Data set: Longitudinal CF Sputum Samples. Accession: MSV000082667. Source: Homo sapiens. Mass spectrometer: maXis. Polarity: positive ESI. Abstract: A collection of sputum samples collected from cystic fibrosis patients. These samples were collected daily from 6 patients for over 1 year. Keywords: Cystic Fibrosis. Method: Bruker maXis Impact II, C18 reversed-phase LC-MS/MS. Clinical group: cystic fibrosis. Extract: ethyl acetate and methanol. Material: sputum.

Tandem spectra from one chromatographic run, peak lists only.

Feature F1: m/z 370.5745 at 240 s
strong (>30%): 70.0599 86.0919 155.0782 157.1058 225.1710 242.1976 270.1923 284.1241 355.2813
medium (5-30%): 84.0760 112.0826 129.0987 130.0839 147.1105 183.1488 187.0710 218.1485 253.1646

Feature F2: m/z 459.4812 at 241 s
strong (>30%): 110.0676 120.0775 136.0728
medium (5-30%): 74.0547 84.0394 84.0752 101.0667 129.0994 130.0837 147.1109 166.0593 207.1232 235.1186 237.1235 257.1389 283.1440 285.1341 400.1623

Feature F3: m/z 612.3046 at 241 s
strong (>30%): 110.0670 120.0778 235.1183 237.1232
medium (5-30%): 84.0765 101.0662 130.0843 136.0732 147.1095 166.0574 192.0989 207.1238 238.1257 265.1173 382.1913 441.2003 446.2127 589.3292

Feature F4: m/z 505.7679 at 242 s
strong (>30%): 86.0922 120.0779 166.0846 185.1637 213.1590 237.1239 270.1801
medium (5-30%): 70.0596 72.0754 84.0758 101.0658 110.0683 129.0633 129.1011 136.0744 171.1099 214.1585 242.1485

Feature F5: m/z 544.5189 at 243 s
strong (>30%): 110.0684 136.0731 159.0895
medium (5-30%): 84.0395 86.0917 102.0507 115.0829 129.0987 160.0914 209.1005 266.1245 269.1236 289.1333 304.1628 306.1607 417.2446 435.2043 488.2828

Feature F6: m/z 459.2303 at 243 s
strong (>30%): 110.0674 120.0778 136.0732
medium (5-30%): 84.0396 84.0750 101.0679 130.0820 147.1100 162.1004 166.0594 201.1225 207.1228 235.1184 237.1217 257.1372 285.1329 382.1523 400.1631

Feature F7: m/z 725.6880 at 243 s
strong (>30%): 159.0900
medium (5-30%): 110.0675 115.0824 129.0990 130.0627 132.0778 136.0727 143.0799 170.0575 186.1208 187.0810 209.1038 230.1288 258.1102 266.1255 289.1332 619.3206 725.6880

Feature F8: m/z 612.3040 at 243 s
strong (>30%): 110.0680 120.0758 136.0734 235.1176 237.1216
medium (5-30%): 70.0589 84.0386 84.0750 86.0918 101.0655 129.1009 130.0849 159.0941 207.1225 238.1265 265.1209 285.1527 497.2107

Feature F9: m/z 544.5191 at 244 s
strong (>30%): 102.0510 110.0675 136.0735 159.0895
medium (5-30%): 84.0402 86.0916 115.0830 129.0992 130.0615 157.1315 160.0941 209.1019 266.1237 289.1343 304.1611 306.1608 417.2463 435.2036

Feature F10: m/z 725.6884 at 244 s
strong (>30%): 159.0894
medium (5-30%): 110.0666 115.0842 120.0745 129.1010 132.0755 136.0729 143.0794 160.0950 186.1238 187.0844 209.1009 215.1396 258.1184 266.1219 346.1896 522.3060 619.3209

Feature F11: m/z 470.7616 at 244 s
strong (>30%): 120.0774
medium (5-30%): 86.0916 121.0802 129.0990 147.1107 171.1113 181.0964 207.1120 230.1499 233.1644 248.1608 282.1447 349.2102 446.2616 447.2644
weak (<5%): 70.0595 199.1066 261.1596

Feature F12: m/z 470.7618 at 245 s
strong (>30%): 120.0775
medium (5-30%): 70.0600 86.0919 121.0806 129.0993 147.1106 171.1112 181.0962 207.1120 233.1643 248.1603 282.1461 349.2082 446.2626
weak (<5%): 103.0503 130.0831 199.1069 447.2647

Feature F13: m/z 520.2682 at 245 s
strong (>30%): 84.0761 86.0923 110.0676 120.0774 129.0993 157.0588 209.1022
medium (5-30%): 115.0466 131.0781 143.1161 175.0708 181.1073 203.0657 223.1548 237.1237 322.1884 343.1637 351.2160

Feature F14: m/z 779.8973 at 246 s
strong (>30%): 110.0683 120.0782 129.0994 203.0624 209.1030 237.1238 260.0859 345.1768 523.2880 553.2745 581.2709 779.8915
medium (5-30%): 84.0749 86.0915 221.1254 373.1753 558.7969 694.3488

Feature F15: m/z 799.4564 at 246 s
strong (>30%): 187.1057 300.1548 399.2247 401.2045
medium (5-30%): 86.0912 187.0703 213.1599 215.1382 272.1582 288.1544 314.2089 400.2271 500.2749 512.3080 514.2917 595.3483 613.3572 614.3600

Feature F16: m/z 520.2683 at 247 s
strong (>30%): 110.0678 120.0779 129.0991 157.0589
medium (5-30%): 84.0761 86.0923 115.0466 131.0779 143.1154 175.0701 181.1078 203.0645 209.1026 221.1283 223.1538 237.1216 251.1498 366.1790

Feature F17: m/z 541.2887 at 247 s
strong (>30%): 70.0600 110.0670 120.0775 141.0997 169.0957 223.1545 251.1505 286.1767 298.1410
medium (5-30%): 178.1318 189.1228 224.1572 252.1529 270.1454 287.1808 419.2415 445.2079 528.2462

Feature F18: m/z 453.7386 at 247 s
strong (>30%): 86.0919 88.0346 120.0772 143.0420 175.1151 184.0707 185.0543 202.0798 230.0754 249.1241 271.1759 288.2043 417.2485 451.2312
medium (5-30%): 98.0197 112.0843 157.0580 304.1616

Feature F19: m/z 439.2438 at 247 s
strong (>30%): 86.0917 120.0771 201.1232
medium (5-30%): 84.0396 84.0754 116.0664 129.0991 130.0825 136.0716 141.0982 147.1109 156.0994 183.1131 198.0863 225.0969 234.1238 243.1092 260.1962

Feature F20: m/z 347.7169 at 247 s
strong (>30%): 86.0918 110.0673 223.1544 251.1506
medium (5-30%): 84.0394 87.0915 130.0620 132.0974 138.0664 178.1344 206.1330 224.1562 242.1479 252.1502 268.1762 302.1616 344.1718 345.1810

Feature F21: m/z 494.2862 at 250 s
strong (>30%): 86.0915 129.0991 145.0952 159.0898 173.0903 186.1219
medium (5-30%): 74.0548 84.0762 101.0668 120.0774 130.0618 141.0990 146.0964 170.0585 267.1810 355.1782 372.2041 471.2718

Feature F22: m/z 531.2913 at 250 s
strong (>30%): 120.0777 215.1383
medium (5-30%): 70.0616 84.0406 86.0917 101.0649 175.0702 217.1371 227.1098 231.1143 242.1526 314.1407 331.1765 362.2075 397.1883 442.2018 443.2166 459.2355

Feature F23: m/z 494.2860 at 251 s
strong (>30%): 86.0913 129.0997 145.0948 159.0891 173.0910 186.1224
medium (5-30%): 74.0557 84.0758 101.0674 110.0682 120.0769 141.1008 146.0966 157.1318 170.0577 285.1915 372.2076 471.2723

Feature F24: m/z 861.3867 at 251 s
strong (>30%): 70.0603 86.0916 120.0767 136.0731 159.0895 861.3837
medium (5-30%): 95.0570 101.0663 112.0837 113.0672 115.0829 130.0629 141.0998 225.1683 850.3759 854.1352 854.3832 854.6340

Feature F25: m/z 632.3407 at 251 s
strong (>30%): 159.0896 272.1765
medium (5-30%): 86.0905 120.0757 129.0986 130.0628 170.0593 187.0853 200.1415 201.1230 219.1327 227.1488 255.1493 273.1784 283.1450 297.1544 300.1736 315.1658

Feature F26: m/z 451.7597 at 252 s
strong (>30%): 173.1266 254.1606
medium (5-30%): 70.0593 86.0916 113.0663 128.1040 174.1300 185.1024 195.1119 201.1196 237.1333 255.1641 259.1552 302.1708 373.2343 384.2036 401.2284 429.2287

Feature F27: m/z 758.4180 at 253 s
strong (>30%): 187.1063
medium (5-30%): 70.0600 86.0929 102.0511 129.0985 173.0882 188.1104 201.0864 288.1532 300.1526 357.1404
weak (<5%): 120.0777 215.1434 229.1519 244.1285 270.1039 375.1528 559.2920

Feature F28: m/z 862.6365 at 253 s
strong (>30%): 70.0603 86.0921 120.0779 130.0627 136.0735 159.0901 860.8885
medium (5-30%): 95.0547 112.0844 141.1002 160.0912 170.0597 272.1738 853.8839 854.1454 856.6317 856.8713 857.1351

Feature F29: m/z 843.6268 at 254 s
strong (>30%): 86.0917 120.0778 136.0730 159.0895 843.6268
medium (5-30%): 70.0595 101.0667 112.0823 115.0836 121.0816 130.0621 141.0999 170.0594 191.1161 229.1533 258.1232 832.8752 839.1183

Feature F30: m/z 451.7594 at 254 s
strong (>30%): 86.0911 173.1264 254.1599
medium (5-30%): 70.0596 87.0513 113.0684 120.0760 174.1294 185.1008 187.1179 194.1281 195.1107 237.1365 302.1676 373.2344 374.2373 384.2054 401.2332

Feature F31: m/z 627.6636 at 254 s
strong (>30%): 110.0668 129.0990 169.0957 223.1559 251.1489
medium (5-30%): 70.0597 86.0923 120.0771 141.0973 178.1318 209.1009 224.1562 226.1207 237.1324 294.1842 298.1375 300.1535 409.2181

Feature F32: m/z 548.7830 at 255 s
strong (>30%): 136.0729
medium (5-30%): 70.0597 72.0757 120.0777 125.0678 137.0752 159.0897 230.1132 235.1457 256.1432 263.1390 268.1425 284.1388 305.1610 404.2254 417.7184 418.2166 450.2446

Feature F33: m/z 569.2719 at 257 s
strong (>30%): 110.0676 120.0774 136.0730 235.1192 237.1225
medium (5-30%): 72.0754 84.0394 101.0682 118.0826 166.0593 183.1110 192.0997 207.1221 238.1257 265.1185 400.1593 446.2077 497.2175

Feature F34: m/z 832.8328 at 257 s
strong (>30%): 229.1538
medium (5-30%): 70.0594 86.0906 230.1560 245.0770 360.1062 442.1596 455.1791 541.2258
weak (<5%): 72.0757 342.0939 409.1744 523.2248 542.2311 584.2104 657.2582 699.2507

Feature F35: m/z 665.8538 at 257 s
strong (>30%): 86.0913 129.0995 145.0949 159.0893 173.0899 229.1181 286.1770
medium (5-30%): 118.0838 141.0994 183.1110 186.1211 187.1056 217.0793 245.0783 272.1766 355.1766 372.2020 471.2719

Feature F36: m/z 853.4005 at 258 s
strong (>30%): 120.0781 229.1534 237.1224 265.1188
medium (5-30%): 86.0902 110.0682 136.0744 207.1223 229.1183 235.1175 246.1425 266.1189 412.1938 598.2941 599.2922 647.8151 808.0054 853.4059

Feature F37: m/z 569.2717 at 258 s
strong (>30%): 110.0677 120.0776 136.0732 235.1183 237.1235
medium (5-30%): 84.0393 101.0667 166.0605 183.1111 192.1013 207.1230 238.1248 265.1172 282.1211 283.1419 382.1885 400.1622 497.2154

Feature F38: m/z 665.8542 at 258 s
strong (>30%): 86.0919 129.0991 145.0946 159.0894 173.0902 186.1228 286.1761
medium (5-30%): 84.0754 102.0508 118.0815 136.0725 141.0989 183.1114 214.1180 217.0806 229.1177 272.1778 471.2741

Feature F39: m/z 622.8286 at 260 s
strong (>30%): 86.0907 120.0758 477.9914 540.0068 558.0166
medium (5-30%): 70.0597 129.1004 132.0977 136.0739 159.0874 233.1587 244.0929 245.0757 269.1225 289.9449 393.9734 455.9928 475.9904

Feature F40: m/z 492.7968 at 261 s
strong (>30%): 86.0922 102.0511 115.0463 197.1011 244.0923 310.1874
medium (5-30%): 84.0395 87.0517 112.0831 130.0475 157.1320 172.1055 187.0704 315.1296 327.2138 381.2287 398.2524 458.3119

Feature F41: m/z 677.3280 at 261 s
strong (>30%): 86.0921 209.1026 212.1022 440.6859 538.2272 669.2684
medium (5-30%): 70.0605 110.0676 131.0794 132.0981 159.0744 181.1074 203.1374 283.1400 383.6646 539.2258 670.2721 671.2733

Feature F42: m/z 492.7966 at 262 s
strong (>30%): 86.0918 102.0498 155.0780 225.1698 468.3662
medium (5-30%): 70.0598 84.0375 112.0814 115.0468 197.1018 244.0927 253.1646 284.1241 310.1890 355.2840 366.2498 383.2733 396.1543

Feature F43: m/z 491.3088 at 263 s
strong (>30%): 86.0919 102.0511 155.0806 225.1706 284.1242 355.2821 366.2518 383.2774 468.3667
medium (5-30%): 70.0592 84.0408 120.0770 197.1283 203.1374 253.1640 256.1302 451.3372 469.3657

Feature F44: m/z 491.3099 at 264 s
strong (>30%): 86.0919 102.0508 155.0796 225.1721 253.1645 284.1252 355.2842 468.3662
medium (5-30%): 70.0604 84.0396 110.0676 112.0847 242.1969 256.1295 270.1955 366.2525 383.2742 469.3679

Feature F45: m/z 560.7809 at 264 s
strong (>30%): 223.1065 251.1018 380.1458 398.1685
medium (5-30%): 72.0754 86.0911 120.0783 132.0988 136.0719 185.0894 186.0849 213.0853 215.1385 224.1103 231.1684 270.1091 287.1367 370.1738

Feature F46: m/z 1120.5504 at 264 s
strong (>30%): 380.1458 398.1690 628.3299
medium (5-30%): 223.1069 251.1029 287.1358 493.2274 497.2337 498.2411 610.3193 611.3108 629.3323 630.3338 741.4127 890.3907 891.3870 989.4611 1120.5482

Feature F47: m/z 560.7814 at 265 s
strong (>30%): 86.0920 223.1074 251.1032
medium (5-30%): 70.0600 72.0757 102.0509 110.0651 120.0769 129.1012 130.0669 136.0734 159.0873 213.0845 225.1180 270.1090 287.1349 380.1447 398.1696

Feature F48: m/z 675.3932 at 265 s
strong (>30%): 171.0741 300.1191 318.1313 431.2166
medium (5-30%): 86.0915 102.0516 116.0656 120.0776 161.0881 189.0851 199.1788 215.1382 227.1737 243.1331 245.1848 272.1245 301.1225 413.2059

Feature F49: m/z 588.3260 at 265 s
strong (>30%): 86.0919 120.0777 231.0960 233.1664
medium (5-30%): 110.0696 121.0795 203.1019 214.1126 215.1383 216.0950 226.1165 227.1781 243.1331 244.0917 261.1643 343.1604 460.2502 573.3334

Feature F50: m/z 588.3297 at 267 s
strong (>30%): 86.0916 120.0773 203.1017 231.0975
medium (5-30%): 72.0756 136.0728 140.0692 186.1238 199.1806 219.1504 233.1685 244.0939 245.1852 247.1462 261.1582 344.1848 474.2692 573.3378

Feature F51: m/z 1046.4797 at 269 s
strong (>30%): 212.1007 229.1260 283.1418 396.2255 465.2484 644.2344 685.3915 757.3138
medium (5-30%): 279.1315 284.1383 362.1041 368.2277 511.2540 536.2825 626.2801 645.2337 686.3914 758.3193

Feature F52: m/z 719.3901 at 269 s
strong (>30%): 110.0667 120.0786 169.0953 286.1768 494.2734 607.3558
medium (5-30%): 70.0601 141.0998 187.1428 189.1225 215.1379 223.1536 280.1426 287.1809 466.2793 495.2777 579.3595 608.3558

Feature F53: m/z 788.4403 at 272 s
strong (>30%): 243.1341 302.1360 415.2201
medium (5-30%): 86.0918 102.0510 136.0723 145.0949 173.0914 201.0849 215.1397 261.1460 303.1341 374.2349 387.2296 397.2046 416.2235 528.3094 657.3571

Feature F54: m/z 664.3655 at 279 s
strong (>30%): 217.0809 245.0762
medium (5-30%): 70.0615 72.0756 86.0918 88.0347 102.0510 181.0622 199.0694 201.0864 218.0842 229.1588 244.0931 246.0797 310.1880 315.1306 557.3796 641.3354

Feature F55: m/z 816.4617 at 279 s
strong (>30%): 86.0914 272.1776 297.1574 300.1705 315.1653 428.2536 483.2376
medium (5-30%): 159.0908 273.1752 287.1691 400.2580 410.2419 414.2110 501.2468 586.3322 614.3301 615.3367 816.4586

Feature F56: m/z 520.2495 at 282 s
strong (>30%): 110.0678 120.0780 136.0723 235.1174 237.1232
medium (5-30%): 70.0591 101.0686 166.0589 174.0900 192.1005 207.1211 238.1260 257.1368 283.1445 285.1346 364.1738 382.1880 400.1635

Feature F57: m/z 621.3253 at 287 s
strong (>30%): 540.0058
medium (5-30%): 70.0597 110.0692 120.0774 136.0706 159.0936 217.1385 393.9650 415.9786 455.9876 475.9919 477.9936 541.2867 558.0162

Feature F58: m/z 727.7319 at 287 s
strong (>30%): 86.0913 120.0776 187.1435
medium (5-30%): 74.0548 129.0974 136.0719 142.1215 173.0518 188.1459 215.1384 230.0757 249.1583 293.1148 349.1523 377.1463 378.1477 389.2153 502.3051

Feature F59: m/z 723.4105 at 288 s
strong (>30%): 86.0914 120.0759 187.1429
medium (5-30%): 101.0669 129.0976 136.0742 143.1153 188.1432 203.0624 212.1026 215.1385 230.0769 265.1247 316.1463 325.1887 349.1483 364.1520 377.1518

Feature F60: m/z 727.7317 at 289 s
strong (>30%): 86.0916 187.1421
medium (5-30%): 74.0557 84.0399 101.0672 120.0769 121.0810 129.0986 136.0734 173.0556 188.1477 215.1385 229.1583 230.0739 249.1553 349.1526 377.1447 523.3305
